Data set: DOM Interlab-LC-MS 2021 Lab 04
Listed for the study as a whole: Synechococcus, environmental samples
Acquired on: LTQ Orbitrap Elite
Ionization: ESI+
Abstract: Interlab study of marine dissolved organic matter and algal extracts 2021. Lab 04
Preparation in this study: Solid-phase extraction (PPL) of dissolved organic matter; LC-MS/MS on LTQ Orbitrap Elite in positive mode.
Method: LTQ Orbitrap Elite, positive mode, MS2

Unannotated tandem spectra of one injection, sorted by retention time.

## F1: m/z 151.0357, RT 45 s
129.0206   100 | 147.0314   21 | 128.0197   19 | 111.0095   11 | 146.0297   4 | 106.0041   4 | 110.0086   2 | 101.0252   2 | 87.9935   2 | 129.0898   1

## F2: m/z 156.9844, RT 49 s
125.0028   100 | 106.9919   38 | 152.9970   6 | 97.0070   4 | 61.0131   3

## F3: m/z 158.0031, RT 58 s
125.0027   100 | 106.9920   37 | 158.0029   7 | 152.9986   6 | 97.0079   4 | 134.9875   3 | 102.0916   3 | 78.1078   2 | 62.9979   2 | 59.9432   1

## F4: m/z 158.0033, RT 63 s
125.0028   100 | 106.9920   34 | 152.9979   6 | 158.0026   4 | 102.0915   3 | 97.0070   3 | 83.9423   3 | 99.8944   3 | 142.1429   3 | 149.1405   2

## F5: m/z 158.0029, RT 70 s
125.0028   100 | 106.9922   35 | 152.9977   6 | 102.0911   5 | 158.0024   4 | 147.1334   3 | 145.9989   3 | 82.9660   3 | 65.8921   3

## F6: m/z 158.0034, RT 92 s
125.0027   100 | 106.9919   37 | 102.0916   3 | 70.0543   3 | 82.0070   3 | 71.0949   3 | 123.9864   3 | 77.0156   3 | 68.0865   2

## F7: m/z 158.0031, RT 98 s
125.0027   100 | 106.9920   37 | 158.0028   5 | 152.9975   4

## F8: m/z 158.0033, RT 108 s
125.0027   100 | 106.9919   38 | 134.9877   7 | 130.0650   5 | 124.0677   4 | 68.9069   4

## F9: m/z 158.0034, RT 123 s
125.0028   100 | 106.9919   33 | 152.9974   6 | 75.9778   4 | 54.9769   4 | 72.0599   4 | 87.9315   4 | 102.0910   3 | 72.0235   3 | 97.9192   3

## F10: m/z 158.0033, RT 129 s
125.0027   100 | 106.9920   40 | 152.9974   8 | 158.0032   5 | 102.0911   4 | 140.1344   3 | 134.9870   3 | 59.9579   3 | 74.1012   2 | 59.9796   2

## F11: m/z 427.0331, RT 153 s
427.0369   100 | 269.1140   78 | 271.1304   37 | 299.1256   12 | 244.0817   7 | 241.1200   7 | 285.1094   7 | 300.1328   6 | 283.1305   6 | 213.0873   6

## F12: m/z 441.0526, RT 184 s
441.0536   100 | 283.1299   88 | 285.1453   44 | 313.1404   14 | 299.1258   9 | 258.0993   7 | 226.0722   5 | 271.0937   5 | 223.1089   5 | 227.1033   5

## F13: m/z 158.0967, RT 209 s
158.0970   100 | 125.0028   41 | 106.9923   12 | 134.9764   2 | 128.1523   2 | 104.9231   2 | 152.9969   2 | 116.1397   2

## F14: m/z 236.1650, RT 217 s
236.1653   100 | 218.0809   5 | 147.0949   3 | 75.0143   3 | 157.0340   3 | 142.0123   3 | 82.9661   3 | 52.0711   2 | 62.9553   2

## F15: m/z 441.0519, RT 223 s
441.0536   100 | 283.1294   81 | 285.1446   50 | 313.1411   19 | 299.1255   12 | 223.1088   12 | 271.0928   11 | 258.0981   10 | 226.0711   10 | 197.1142   7

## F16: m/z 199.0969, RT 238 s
163.0759   100 | 135.0808   92 | 199.0989   76 | 153.0915   62 | 93.0699   34 | 181.0853   27 | 117.0696   14 | 121.0648   12 | 107.0854   8 | 91.0541   7

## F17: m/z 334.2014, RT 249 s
334.2045   100 | 245.2653   5 | 236.0573   5 | 228.0074   5 | 188.0882   5 | 290.2657   5 | 189.0645   5 | 101.0477   4 | 186.2274   4 | 54.0803   4

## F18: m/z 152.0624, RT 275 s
152.0617   100 | 138.9115   15 | 54.0149   15

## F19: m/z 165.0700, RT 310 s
165.0703   100 | 137.0965   11 | 125.9557   7 | 140.8558   6 | 92.0035   6 | 131.8753   6 | 158.9923   6 | 147.0810   6 | 50.0675   6 | 92.1182   6

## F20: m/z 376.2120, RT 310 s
376.2124   100 | 256.2780   6 | 358.2018   6 | 311.0243   6 | 365.0183   5 | 312.0726   5 | 89.0470   5 | 364.4463   5 | 72.9986   5 | 306.7986   5

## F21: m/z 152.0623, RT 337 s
152.0621   100 | 107.9595   14 | 52.9530   7 | 73.9316   6 | 53.0738   6 | 70.9504   6

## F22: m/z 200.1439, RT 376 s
200.1438   100 | 62.0213   4 | 185.0224   4 | 152.8508   4 | 97.0175   4 | 83.0299   4 | 148.0144   4

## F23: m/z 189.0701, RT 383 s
189.0705   100 | 161.0959   5 | 91.9219   5 | 61.9041   5 | 105.9338   5 | 58.9809   5 | 65.9945   5 | 60.9868   4

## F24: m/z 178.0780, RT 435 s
178.0779   100 | 97.1009   30 | 125.0962   27 | 142.1227   19 | 85.0051   12 | 103.8521   11 | 83.0856   11 | 171.1318   11 | 142.9276   11 | 59.9207   11

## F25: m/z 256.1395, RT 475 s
200.0770   100 | 256.1399   64 | 199.0854   10 | 62.0816   1 | 215.0186   1 | 91.0570   1 | 101.9005   1 | 145.9719   1

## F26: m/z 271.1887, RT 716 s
271.1890   100 | 197.9174   6 | 231.8531   6 | 70.0598   5

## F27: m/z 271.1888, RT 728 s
271.1890   100 | 198.9607   6 | 70.0343   6 | 236.8229   6 | 188.9758   6 | 172.8549   6 | 56.0347   5 | 170.1227   5 | 51.9452   5 | 53.9767   5

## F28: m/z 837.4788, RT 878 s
837.4807   100 | 583.2535   73 | 581.2382   44 | 270.9882   11 | 529.0421   7 | 596.8533   6 | 512.4420   6 | 636.5252   6 | 474.4265   6 | 329.0283   5
